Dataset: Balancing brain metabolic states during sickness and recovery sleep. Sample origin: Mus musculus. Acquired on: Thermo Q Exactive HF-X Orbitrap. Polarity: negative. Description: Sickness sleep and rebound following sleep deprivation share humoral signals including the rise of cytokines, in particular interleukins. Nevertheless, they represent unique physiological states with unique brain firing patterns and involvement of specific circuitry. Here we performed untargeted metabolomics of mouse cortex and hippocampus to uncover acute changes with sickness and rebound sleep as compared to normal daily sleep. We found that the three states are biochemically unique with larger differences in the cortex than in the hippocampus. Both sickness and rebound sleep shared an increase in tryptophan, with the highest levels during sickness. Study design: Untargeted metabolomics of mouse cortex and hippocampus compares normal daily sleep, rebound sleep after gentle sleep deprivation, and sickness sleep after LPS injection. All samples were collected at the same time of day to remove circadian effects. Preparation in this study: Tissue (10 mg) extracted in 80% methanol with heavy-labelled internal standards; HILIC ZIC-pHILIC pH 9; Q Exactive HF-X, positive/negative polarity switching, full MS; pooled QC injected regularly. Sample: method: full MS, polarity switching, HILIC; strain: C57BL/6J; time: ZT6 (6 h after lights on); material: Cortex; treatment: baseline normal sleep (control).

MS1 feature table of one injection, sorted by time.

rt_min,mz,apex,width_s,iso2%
19.51,195.9057,6.4e5,62,-
19.51,151.0399,6.4e5,6,-
19.53,141.0112,4.6e5,9,28
19.55,89.0244,1.0e6,15,-
19.57,112.9855,6.4e5,10,-
19.59,143.1076,3.5e6,11,-
19.59,73.0295,2.0e6,15,-
19.59,96.9695,1.8e6,9,-
19.59,76.9700,3.6e5,34,-
19.61,174.0407,1.2e6,17,-
19.63,156.9460,7.7e5,13,-
19.63,112.9855,6.7e5,6,-
19.65,216.8537,3.4e5,41,-
19.70,138.0195,3.6e6,14,-
19.70,129.0920,2.7e6,20,-
19.70,233.8716,5.1e5,49,-
19.72,101.0607,4.7e6,15,-
19.72,128.0352,4.6e6,46,-
19.72,166.9936,1.1e6,13,-
19.72,351.3110,6.6e5,46,-
19.72,114.9340,4.5e5,62,-
19.74,96.9695,1.9e6,14,-
19.74,117.9286,1.1e6,45,-
19.82,89.0244,1.0e6,13,-
19.84,87.0451,3.4e6,18,-
19.84,76.9700,3.7e5,62,-
19.92,137.9404,5.0e5,40,-
19.95,101.0607,4.4e6,10,-
19.95,138.0196,3.7e6,9,-
19.95,73.0294,2.2e6,22,-
20.01,93.0345,4.1e6,6,-
20.03,101.0607,4.7e6,15,-
20.03,121.0294,4.5e6,9,-
20.03,143.1076,3.8e6,31,-
20.03,115.0400,9.8e5,48,-
20.03,112.9855,8.0e5,24,-
20.05,174.0407,2.5e6,34,-
20.05,96.9695,1.8e6,5,-
20.05,78.9590,4.5e5,10,-
20.07,166.9936,1.2e6,36,-
20.09,106.0409,1.9e6,5,2
20.13,96.9695,1.8e6,5,-
20.18,93.0345,4.1e6,14,-
20.18,143.1076,3.6e6,8,-
20.18,117.9285,6.9e5,7,-
20.22,121.0294,4.5e6,8,-
20.22,128.0352,4.3e6,24,-
20.22,96.9695,1.8e6,22,-
20.32,101.0607,4.7e6,9,-
20.32,84.0090,1.2e6,55,-
20.32,117.9286,6.1e5,9,-
20.32,85.0294,5.1e5,152,-
20.32,133.0141,3.0e5,181,-
20.34,129.0920,2.7e6,25,-
20.36,138.0194,3.6e6,5,-
20.36,73.0294,2.3e6,32,-
20.36,151.0399,7.1e5,110,-
20.39,138.0195,3.9e6,8,-
20.39,143.1076,3.8e6,15,-
20.39,129.0920,2.9e6,9,-
20.39,93.0013,9.1e5,119,-
20.39,112.9855,8.1e5,18,-
20.41,121.0294,4.7e6,10,-
20.41,101.0607,4.7e6,9,-
20.41,93.0345,4.2e6,17,-
20.41,106.0410,1.8e6,15,-
20.41,158.1266,5.4e5,63,-
20.43,87.0451,3.7e6,13,-
20.43,174.0407,2.5e6,18,-
20.43,84.0090,1.2e6,10,-
20.49,255.2329,2.7e6,41,-
20.53,101.0607,4.6e6,7,-
20.53,121.0294,4.6e6,10,-
20.53,93.0345,4.2e6,6,-
20.53,152.0352,5.2e5,15,-
20.57,101.0607,4.6e6,9,-
20.59,93.0345,4.3e6,7,-
20.61,84.0090,1.1e6,5,-
20.68,83.0250,5.9e5,8,-
20.70,174.0407,2.6e6,34,-
20.74,152.0352,5.3e5,63,-
20.76,121.0294,4.6e6,6,-
20.76,166.9936,1.1e6,14,-
20.76,75.0087,3.8e5,64,-
20.78,106.0410,2.5e6,5,-
20.78,85.0294,6.5e5,28,-
20.78,107.0362,3.0e5,6,-
20.80,128.0352,3.3e6,64,-
20.91,107.0362,3.3e6,5,-
20.91,109.0406,2.5e6,5,-
20.91,132.0566,2.2e6,5,-
20.91,163.0623,1.7e6,5,-
20.91,121.0518,1.3e6,5,-
20.91,148.0516,1.2e6,5,-
20.91,145.0519,1.2e6,5,-
20.91,120.0566,1.0e6,5,-
20.91,133.0519,9.7e5,5,-
20.91,136.0515,9.5e5,5,-
20.91,134.0359,9.3e5,5,-
20.91,91.0301,8.3e5,5,-
20.91,147.0676,7.9e5,5,-
20.91,122.0359,7.8e5,5,-
20.91,171.0669,7.5e5,5,-
20.91,150.0672,7.4e5,5,-
20.91,130.0409,6.3e5,5,-
20.91,118.0410,6.3e5,5,-
20.91,124.0515,5.9e5,5,-
20.91,159.0671,5.7e5,5,-
20.91,162.0672,5.2e5,5,-
20.91,186.0784,4.9e5,5,-
20.91,149.0468,4.8e5,10,-
20.91,105.0457,4.8e5,5,-
20.91,110.0359,4.6e5,5,-
20.91,108.0203,3.9e5,5,-
20.91,146.0722,3.6e5,6,-
20.91,121.0405,3.6e5,5,-
20.91,173.0827,3.5e5,5,-
20.91,108.0566,3.4e5,5,-
20.91,187.0620,3.3e5,5,-
20.91,138.0671,3.3e5,5,-
20.91,161.0463,3.3e5,5,-
20.91,95.0250,3.3e5,5,-
20.95,129.0920,2.7e6,16,-
20.95,73.0294,2.3e6,34,-
20.97,101.0243,6.2e5,140,-
20.97,158.1266,4.9e5,37,-
20.99,121.0294,4.7e6,13,-
21.01,93.0345,4.2e6,23,-
21.01,138.0195,3.7e6,18,-
21.01,255.2329,3.1e6,34,-
21.01,96.9695,1.7e6,15,-
21.05,106.0410,4.0e6,3,-
21.05,112.9855,9.5e5,39,-
21.06,166.9936,1.2e6,15,-
21.10,106.0410,3.6e6,11,-
21.14,83.0251,9.6e5,28,-
21.14,148.0515,3.1e5,11,-
21.14,136.0515,3.1e5,10,-
21.16,143.1076,3.9e6,6,-
21.16,84.0090,1.2e6,33,-
21.16,82.0410,4.0e5,7,-
21.16,163.0624,3.3e5,8,-
21.16,111.0563,2.8e5,14,-
21.18,78.9590,4.3e5,61,-
21.20,87.0451,3.8e6,40,-
21.20,73.0294,2.4e6,13,-
21.20,283.2641,2.2e6,119,-
21.22,143.1076,3.7e6,7,-
21.29,166.9936,1.2e6,10,-
21.31,101.0607,4.7e6,7,-
21.31,255.2329,3.2e6,26,-
21.31,174.0407,2.3e6,22,-
21.33,96.9696,1.7e6,9,-
21.33,109.0406,9.7e5,9,-
21.33,107.0362,6.5e5,9,-
21.39,85.0294,7.4e5,34,-
21.41,106.0410,2.3e6,6,-
21.45,143.1076,3.7e6,9,-
21.47,105.0556,4.5e5,8,-
21.50,85.0294,7.7e5,10,-
21.52,107.0362,6.4e5,6,-
21.52,132.0566,5.3e5,6,-
21.52,120.0566,3.9e5,6,-
21.52,145.0519,3.2e5,7,-
21.52,130.0409,2.9e5,7,-
21.52,133.0519,2.8e5,6,-
21.54,93.0345,4.3e6,16,-
21.56,151.0399,7.2e5,21,-
21.58,101.0607,4.7e6,8,-
21.60,143.1076,3.7e6,10,-
21.60,174.0407,2.3e6,14,-
21.62,87.0451,4.0e6,25,-
21.62,166.9936,1.2e6,19,-
21.64,107.0362,9.2e5,5,-
21.64,163.0621,3.8e5,5,-
21.64,122.0358,3.1e5,5,-
21.64,121.0518,3.0e5,5,-
21.68,121.0294,4.5e6,6,-
21.71,106.0410,4.2e6,8,-
21.71,129.0920,2.8e6,14,-
21.71,107.0362,6.1e5,5,-
21.73,166.0542,3.8e6,159,-
21.73,96.9695,1.8e6,30,-
21.75,93.0013,9.8e5,71,-
21.75,92.0216,3.7e5,307,-
21.79,138.0196,3.6e6,3,-
21.79,112.9855,9.1e5,55,-
21.81,143.1076,3.8e6,10,-
21.81,73.0294,2.4e6,36,-
21.81,84.0090,1.3e6,68,-
21.81,166.9936,1.2e6,9,-
21.83,93.0345,4.2e6,8,-
21.90,143.1076,3.6e6,5,-
21.94,152.0352,5.1e5,23,-
21.98,87.0451,4.0e6,34,-
21.98,106.0410,3.4e6,11,-
22.00,255.2329,3.1e6,45,-
22.00,174.0407,2.3e6,19,-
22.00,283.2641,2.2e6,45,-
22.00,166.9936,1.1e6,13,-
22.04,179.0560,4.4e5,82,-
22.06,96.9695,1.8e6,8,-
22.06,85.0294,8.3e5,32,-
22.06,101.0243,6.2e5,22,-
22.13,129.0920,2.8e6,37,-
22.15,93.0345,4.0e6,8,-
22.19,106.0409,4.5e6,5,-
22.19,109.0406,1.3e6,5,-
22.19,107.0362,1.1e6,5,-
22.19,163.0622,5.2e5,5,-
22.19,136.0515,4.7e5,5,-
22.19,148.0515,4.6e5,5,-
22.19,120.0566,4.5e5,5,-
22.19,82.0410,4.3e5,5,-
22.19,145.0518,3.9e5,6,-
22.19,122.0358,3.8e5,5,-
22.19,134.0358,3.6e5,5,-
22.19,133.0518,3.4e5,5,-
22.19,131.0362,2.8e5,6,-
22.21,128.0352,2.4e6,25,-
22.21,151.0399,7.0e5,39,-
22.23,93.0345,4.2e6,8,-
22.25,89.0244,1.3e6,34,-
22.25,105.0556,4.6e5,45,-
22.31,83.0250,7.9e5,9,-
22.31,132.0566,5.5e5,6,-
22.31,136.0515,4.3e5,6,-
22.31,163.0623,4.3e5,8,-
22.31,121.0518,4.1e5,5,-
22.31,145.0519,3.5e5,6,-
22.34,138.0195,3.9e6,33,-
22.34,96.9695,1.8e6,25,-
22.36,93.0345,4.5e6,17,-
22.36,143.1076,3.7e6,23,-
22.36,166.9936,1.2e6,21,-
22.38,73.0295,2.3e6,5,-
22.40,171.1390,1.9e6,319,-
22.42,121.0294,4.7e6,10,-
22.42,106.0410,4.1e6,7,-
22.42,107.0362,7.8e5,5,-
22.44,87.0451,4.0e6,24,-
22.44,174.0407,2.2e6,25,-
22.46,85.0294,7.8e5,30,-
22.52,143.1076,3.7e6,8,-
22.52,166.9935,1.2e6,6,-
22.53,129.0920,2.9e6,17,-
22.59,107.0362,7.1e5,5,-
22.61,93.0345,4.4e6,15,-
22.61,166.9936,1.2e6,18,-
22.61,151.0399,7.9e5,41,-
22.61,152.0352,5.6e5,39,-
22.63,96.9695,1.8e6,30,-
22.63,93.0013,9.9e5,116,-
22.65,93.0345,4.2e6,9,-
22.65,128.0352,2.2e6,30,-
22.67,73.0294,2.5e6,43,-
22.67,85.0294,8.2e5,14,-
22.69,129.0920,2.9e6,34,-
22.69,78.9590,3.7e5,84,-
22.71,106.0410,3.9e6,8,-
22.71,109.0406,9.2e5,8,-
22.71,112.9855,9.1e5,17,-
22.71,132.0566,5.1e5,8,-
22.71,91.0300,4.8e5,8,-
22.71,120.0566,3.3e5,8,-
22.71,145.0519,3.0e5,7,-
22.80,93.0345,4.1e6,6,-
22.86,87.0451,3.9e6,10,-
22.90,101.0607,4.5e6,6,-
22.90,87.0451,3.5e6,6,-
22.94,138.0196,3.9e6,24,-
22.94,143.1076,3.6e6,7,-
22.94,166.9936,1.1e6,8,-
22.94,112.9855,8.6e5,17,-
22.99,107.0363,4.2e6,5,-
22.99,109.0406,3.2e6,5,-
22.99,132.0566,2.8e6,5,-
22.99,163.0623,1.9e6,5,-
22.99,121.0518,1.7e6,5,-
22.99,148.0516,1.6e6,5,-
22.99,131.0362,1.5e6,9,-
22.99,145.0519,1.4e6,8,-
22.99,134.0359,1.3e6,5,-
22.99,133.0519,1.2e6,6,-
22.99,136.0515,1.2e6,5,-
22.99,91.0301,1.2e6,5,-
22.99,122.0359,1.1e6,5,-
22.99,120.0566,1.1e6,5,-
22.99,171.0670,1.0e6,5,-
22.99,150.0672,9.1e5,5,-
22.99,118.0410,8.8e5,5,-
22.99,123.0563,8.0e5,164,-
22.99,177.0781,7.5e5,6,-
22.99,124.0515,7.5e5,5,-
22.99,135.0675,7.1e5,9,-
22.99,149.0468,6.9e5,10,-
22.99,82.0410,5.7e5,5,-
22.99,110.0359,5.7e5,5,-
22.99,105.0457,5.7e5,5,-
22.99,187.0621,4.9e5,5,-
22.99,95.0250,4.8e5,5,-
22.99,138.0671,4.6e5,5,-
22.99,173.0828,4.6e5,5,-
22.99,161.0464,4.2e5,5,-
22.99,125.0355,4.0e5,5,-
22.99,173.0462,3.3e5,5,-
22.99,108.0566,3.2e5,5,-
22.99,201.0776,3.0e5,5,-
23.01,121.0294,4.7e6,10,-
23.09,87.0451,4.0e6,11,-
23.09,138.0196,3.9e6,14,-
23.09,106.0410,2.8e6,15,-
23.09,84.0090,1.2e6,29,-
23.09,112.9855,8.7e5,11,-
23.09,107.0362,5.2e5,5,-
23.09,132.0566,3.5e5,11,-
23.11,128.0352,2.1e6,14,-
23.11,76.9700,3.4e5,180,-
23.14,101.0607,4.6e6,9,-
23.14,143.1076,3.6e6,10,-
23.22,93.0345,4.3e6,29,-
23.22,85.0294,8.3e5,22,-
23.22,151.0399,7.3e5,33,-
23.24,121.0294,4.5e6,7,-
23.24,166.9936,1.2e6,21,-
23.30,138.0195,3.9e6,10,-
23.30,255.2329,3.2e6,54,-
23.30,157.0869,3.6e5,410,-
23.32,121.0294,4.5e6,23,-
23.32,143.1076,3.6e6,10,-
23.32,158.1266,5.2e5,30,-
23.37,87.0451,4.0e6,11,-
23.37,129.0920,2.8e6,11,-
23.39,166.9935,1.1e6,7,-
23.39,85.0294,7.5e5,8,-
23.41,84.0090,1.2e6,10,-
23.43,121.0294,4.6e6,5,-
23.49,87.0451,3.8e6,13,-
23.49,152.0352,5.3e5,43,-
23.51,121.0294,4.6e6,10,-
23.51,138.0195,3.8e6,10,-
23.51,143.1076,3.6e6,10,-
23.51,96.9695,1.6e6,10,-
23.55,93.0345,4.1e6,13,-
23.55,85.0294,7.5e5,9,-
23.64,107.0362,6.9e5,6,-
23.64,120.0566,4.0e5,6,-
23.64,130.0409,2.9e5,3,-
23.66,87.0451,3.9e6,14,-
23.66,93.0345,3.9e6,5,-
23.66,237.1244,2.3e6,253,-
23.66,123.0214,2.8e5,5,-
23.68,138.0195,3.7e6,35,-
23.68,143.1076,3.6e6,43,-
23.68,255.2328,3.1e6,54,-
23.68,128.0352,2.0e6,47,-
23.68,174.0406,1.9e6,105,-
23.68,85.0294,7.6e5,26,-
23.70,121.0294,4.7e6,16,-
23.72,93.0345,4.0e6,8,-
23.72,109.0406,1.5e6,5,-
23.72,107.0362,1.3e6,5,-
23.72,132.0566,9.6e5,6,-
23.72,91.0300,7.8e5,5,-
23.72,163.0621,7.2e5,5,-
23.72,121.0518,6.3e5,6,-
23.72,148.0515,5.7e5,5,-
23.72,120.0566,5.4e5,5,-
23.72,136.0515,5.3e5,5,-
23.72,133.0518,5.2e5,7,-
23.72,145.0518,5.2e5,7,-
23.72,134.0359,5.1e5,5,-
23.72,122.0358,4.7e5,5,-
23.72,131.0362,4.0e5,7,-
23.72,150.0671,3.8e5,5,-
23.72,147.0675,3.8e5,5,-
23.72,118.0410,3.5e5,6,-
23.72,175.0624,3.3e5,7,-
23.72,157.0520,3.3e5,10,-
23.72,177.0781,3.1e5,7,-
23.72,130.0409,3.0e5,6,-
23.72,105.0457,2.9e5,6,-
23.74,166.9935,1.2e6,27,-
23.77,101.0607,4.7e6,6,-
23.79,93.0345,4.2e6,10,-
23.79,129.0920,2.9e6,53,-
23.79,96.9695,1.7e6,35,-
23.81,84.0090,1.3e6,53,-
23.81,112.9855,9.0e5,97,-
23.87,87.0450,3.8e6,11,-
23.89,91.0300,5.4e5,5,-
23.89,136.0514,3.7e5,5,-
23.89,148.0515,2.8e5,5,-
23.93,93.0345,4.0e6,7,-
23.95,123.0215,4.0e5,13,-
23.97,166.9935,1.2e6,8,-
24.06,166.9935,1.1e6,5,-
24.10,93.0345,4.1e6,6,-
24.12,123.0215,4.6e5,41,-
24.17,166.9935,1.4e6,16,-
